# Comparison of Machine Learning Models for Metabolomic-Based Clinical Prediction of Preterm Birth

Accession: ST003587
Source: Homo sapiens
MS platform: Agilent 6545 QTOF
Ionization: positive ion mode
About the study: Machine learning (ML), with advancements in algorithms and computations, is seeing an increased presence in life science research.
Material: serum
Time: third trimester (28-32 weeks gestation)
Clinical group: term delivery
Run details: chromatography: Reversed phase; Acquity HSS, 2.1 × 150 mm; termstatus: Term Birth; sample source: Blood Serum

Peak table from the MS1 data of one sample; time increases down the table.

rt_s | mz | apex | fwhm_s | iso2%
645 | 397.197 | 5.9e2 | 5 | -
645 | 78.999 | 4.5e2 | 25 | -
645 | 327.250 | 9.5e2 | 10 | -
645 | 319.222 | 2.8e2 | 6 | -
646 | 450.814 | 3.7e2 | 9 | -
647 | 167.012 | 3.1e2 | 4 | -
647 | 160.949 | 2.9e2 | 4 | -
648 | 665.426 | 3.2e2 | 10 | -
648 | 110.008 | 3.6e2 | 8 | -
648 | 70.494 | 3.2e2 | 8 | -
649 | 156.890 | 3.2e2 | 6 | -
649 | 412.319 | 3.0e2 | 4 | -
649 | 548.352 | 8.8e2 | 12 | -
649 | 92.006 | 5.6e2 | 14 | -
650 | 508.373 | 3.4e2 | 5 | -
650 | 225.911 | 3.3e2 | 22 | -
650 | 184.003 | 3.0e2 | 5 | -
651 | 548.853 | 6.2e2 | 12 | -
651 | 545.874 | 4.0e2 | 9 | -
651 | 184.886 | 3.5e2 | 4 | -
651 | 431.781 | 3.5e2 | 8 | -
652 | 64.016 | 2.8e2 | 3 | -
652 | 100.075 | 2.6e2 | 3 | -
653 | 214.917 | 2.8e2 | 9 | -
653 | 92.503 | 5.8e2 | 151 | -
654 | 643.411 | 4.2e2 | 12 | -
654 | 117.959 | 3.1e2 | 3 | -
654 | 140.995 | 2.9e2 | 4 | -
654 | 112.018 | 2.9e2 | 3 | -
654 | 431.279 | 7.0e2 | 10 | -
654 | 402.263 | 4.2e2 | 3 | -
654 | 495.292 | 3.5e2 | 3 | -
654 | 314.304 | 3.4e2 | 2 | -
655 | 339.156 | 8.9e2 | 3 | -
655 | 341.153 | 3.9e2 | 3 | -
655 | 226.950 | 2.9e2 | 9 | -
655 | 460.268 | 3.6e2 | 2 | -
656 | 349.176 | 3.1e2 | 4 | -
656 | 70.494 | 3.0e2 | 4 | -
656 | 324.216 | 9.2e2 | 4 | -
656 | 279.158 | 8.5e2 | 5 | -
656 | 280.159 | 3.6e2 | 2 | -
656 | 160.949 | 3.1e2 | 9 | -
657 | 579.291 | 3.5e2 | 3 | -
657 | 523.861 | 3.5e2 | 9 | -
657 | 411.092 | 5.8e2 | 4 | -
657 | 214.917 | 2.9e2 | 2 | -
658 | 149.023 | 9.8e2 | 5 | -
658 | 526.338 | 8.9e2 | 11 | -
658 | 184.886 | 3.2e2 | 6 | -
658 | 298.345 | 3.2e2 | 3 | -
658 | 140.995 | 3.1e2 | 2 | -
658 | 112.018 | 2.7e2 | 5 | -
659 | 186.956 | 3.2e2 | 2 | -
659 | 621.398 | 5.7e2 | 15 | -
659 | 110.008 | 3.0e2 | 5 | -
660 | 100.075 | 3.0e2 | 5 | -
661 | 354.262 | 5.9e2 | 3 | -
661 | 145.984 | 2.9e2 | 2 | -
662 | 409.265 | 4.5e2 | 11 | -
663 | 504.827 | 5.4e2 | 11 | -
663 | 70.493 | 4.4e2 | 6 | -
663 | 162.906 | 2.8e2 | 1 | -
663 | 501.847 | 3.7e2 | 9 | -
664 | 319.223 | 3.4e2 | 4 | -
665 | 100.075 | 2.6e2 | 3 | -
665 | 327.228 | 7.4e2 | 4 | -
665 | 291.228 | 3.3e2 | 2 | -
665 | 226.950 | 2.7e2 | 5 | -
665 | 145.984 | 2.5e2 | 4 | -
666 | 504.325 | 9.6e2 | 9 | -
666 | 599.887 | 3.7e2 | 10 | -
667 | 85.940 | 4.1e2 | 6 | -
667 | 371.274 | 3.9e2 | 2 | -
668 | 599.385 | 5.6e2 | 13 | -
668 | 327.249 | 8.1e2 | 6 | -
669 | 184.886 | 3.9e2 | 22 | -
670 | 140.995 | 3.6e2 | 10 | -
671 | 138.980 | 3.8e2 | 23 | -
671 | 145.984 | 3.6e2 | 6 | -
672 | 482.313 | 7.5e2 | 11 | -
672 | 479.833 | 2.6e2 | 2 | -
673 | 365.135 | 2.6e2 | 3 | -
673 | 577.372 | 5.5e2 | 14 | -
674 | 90.976 | 3.6e2 | 3 | -
675 | 140.068 | 3.5e2 | 16 | -
675 | 140.995 | 3.4e2 | 5 | -
676 | 577.874 | 4.5e2 | 10 | -
677 | 307.186 | 3.7e2 | 2 | -
678 | 203.971 | 5.1e2 | 115 | -
678 | 412.319 | 3.6e2 | 28 | -
678 | 439.187 | 5.9e2 | 4 | -
678 | 78.999 | 4.5e2 | 27 | -
678 | 225.910 | 3.3e2 | 16 | -
678 | 156.890 | 2.9e2 | 4 | -
679 | 223.987 | 5.5e2 | 93 | -
679 | 160.949 | 3.2e2 | 41 | -
679 | 385.168 | 2.7e2 | 2 | -
680 | 81.520 | 3.8e2 | 3 | -
680 | 117.960 | 2.9e2 | 4 | -
680 | 460.299 | 4.8e2 | 11 | -
680 | 384.252 | 3.1e2 | 3 | -
680 | 100.075 | 2.9e2 | 3 | -
681 | 555.861 | 3.6e2 | 7 | -
681 | 392.189 | 3.1e2 | 3 | -
682 | 365.135 | 2.4e2 | 2 | -
684 | 145.985 | 3.3e2 | 7 | -
684 | 555.360 | 5.5e2 | 13 | -
684 | 225.910 | 2.9e2 | 2 | -
685 | 226.951 | 3.5e2 | 7 | -
685 | 85.941 | 4.1e2 | 33 | -
686 | 64.016 | 3.2e2 | 5 | -
687 | 327.228 | 3.9e2 | 5 | -
687 | 313.213 | 3.6e2 | 4 | -
687 | 533.346 | 4.4e2 | 11 | -
688 | 365.135 | 3.3e2 | 10 | -
688 | 182.961 | 5.3e2 | 102 | -
689 | 412.319 | 3.7e2 | 8 | -
691 | 438.285 | 2.8e2 | 1 | -
691 | 184.886 | 3.6e2 | 7 | -
691 | 311.254 | 2.9e2 | 3 | -
692 | 89.507 | 3.5e2 | 11 | -
692 | 140.995 | 3.7e2 | 19 | -
693 | 145.984 | 3.5e2 | 11 | -
694 | 284.909 | 3.2e2 | 3 | -
694 | 297.239 | 2.9e2 | 4 | -
695 | 112.018 | 3.4e2 | 4 | -
696 | 511.333 | 4.4e2 | 12 | -
696 | 513.505 | 6.3e2 | 7 | -
696 | 138.980 | 3.9e2 | 18 | -
697 | 269.208 | 3.7e2 | 8 | -
697 | 100.075 | 2.8e2 | 2 | -
698 | 438.502 | 3.3e2 | 3 | -
698 | 606.395 | 2.9e2 | 4 | -
699 | 284.910 | 3.4e2 | 5 | -
699 | 297.203 | 3.5e2 | 2 | -
700 | 425.213 | 3.5e2 | 3 | -
703 | 162.906 | 3.0e2 | 3 | -
705 | 315.228 | 4.2e2 | 3 | -
705 | 64.015 | 3.4e2 | 2 | -
706 | 341.264 | 7.5e2 | 4 | -
706 | 78.999 | 3.5e2 | 13 | -
706 | 162.906 | 2.6e2 | 2 | -
707 | 160.948 | 3.6e2 | 3 | -
707 | 114.956 | 4.7e2 | 83 | -
707 | 332.278 | 3.3e2 | 3 | -
707 | 284.909 | 3.2e2 | 3 | -
708 | 101.070 | 4.4e2 | 78 | -
708 | 126.965 | 4.3e2 | 48 | -
708 | 105.953 | 9.6e2 | 84 | -
709 | 90.976 | 3.2e2 | 10 | -
709 | 359.150 | 3.7e2 | 3 | -
710 | 522.596 | 3.6e2 | 2 | -
712 | 162.906 | 3.2e2 | 6 | -
712 | 274.271 | 2.6e2 | 3 | -
712 | 312.258 | 2.9e2 | 6 | -
713 | 140.995 | 3.4e2 | 16 | -
713 | 85.941 | 2.8e2 | 11 | -
713 | 269.208 | 4.3e2 | 77 | -
714 | 92.006 | 5.1e2 | 18 | -
714 | 100.112 | 3.3e2 | 3 | -
715 | 337.146 | 3.8e2 | 2 | -
715 | 140.068 | 3.5e2 | 15 | -
715 | 512.501 | 3.3e2 | 4 | -
719 | 100.075 | 2.8e2 | 5 | -
720 | 492.548 | 4.4e2 | 13 | -
720 | 274.272 | 3.0e2 | 6 | -
720 | 114.956 | 3.0e2 | 2 | -
720 | 378.356 | 4.1e2 | 10 | -
721 | 64.016 | 3.6e2 | 5 | -
721 | 350.304 | 3.4e2 | 2 | -
721 | 305.245 | 2.9e2 | 4 | -
722 | 140.068 | 6.9e2 | 6 | -
722 | 459.268 | 5.1e2 | 2 | -
722 | 327.228 | 3.8e2 | 4 | -
722 | 90.976 | 4.6e2 | 7 | -
723 | 326.161 | 5.5e2 | 4 | -
723 | 274.272 | 3.1e2 | 3 | -
723 | 461.271 | 3.5e2 | 6 | -
723 | 508.187 | 2.8e2 | 2 | -
724 | 162.906 | 2.8e2 | 6 | -
725 | 485.111 | 6.3e2 | 5 | -
725 | 294.938 | 3.0e2 | 4 | -
725 | 480.549 | 4.2e2 | 6 | -
727 | 243.941 | 3.7e2 | 14 | -
728 | 101.071 | 4.3e2 | 18 | -
730 | 294.938 | 3.0e2 | 3 | -
731 | 138.980 | 3.5e2 | 14 | -
731 | 536.574 | 3.8e2 | 10 | -
732 | 441.201 | 5.1e2 | 4 | -
732 | 453.154 | 3.0e2 | 1 | -
732 | 373.209 | 7.4e2 | 4 | -
733 | 92.006 | 3.9e2 | 14 | -
733 | 247.166 | 3.1e2 | 26 | -
733 | 274.273 | 3.1e2 | 6 | -
733 | 162.906 | 2.6e2 | 4 | -
734 | 111.020 | 7.3e2 | 35 | -
735 | 311.149 | 7.1e2 | 4 | -
735 | 140.068 | 4.2e2 | 6 | -
735 | 564.604 | 2.8e2 | 2 | -
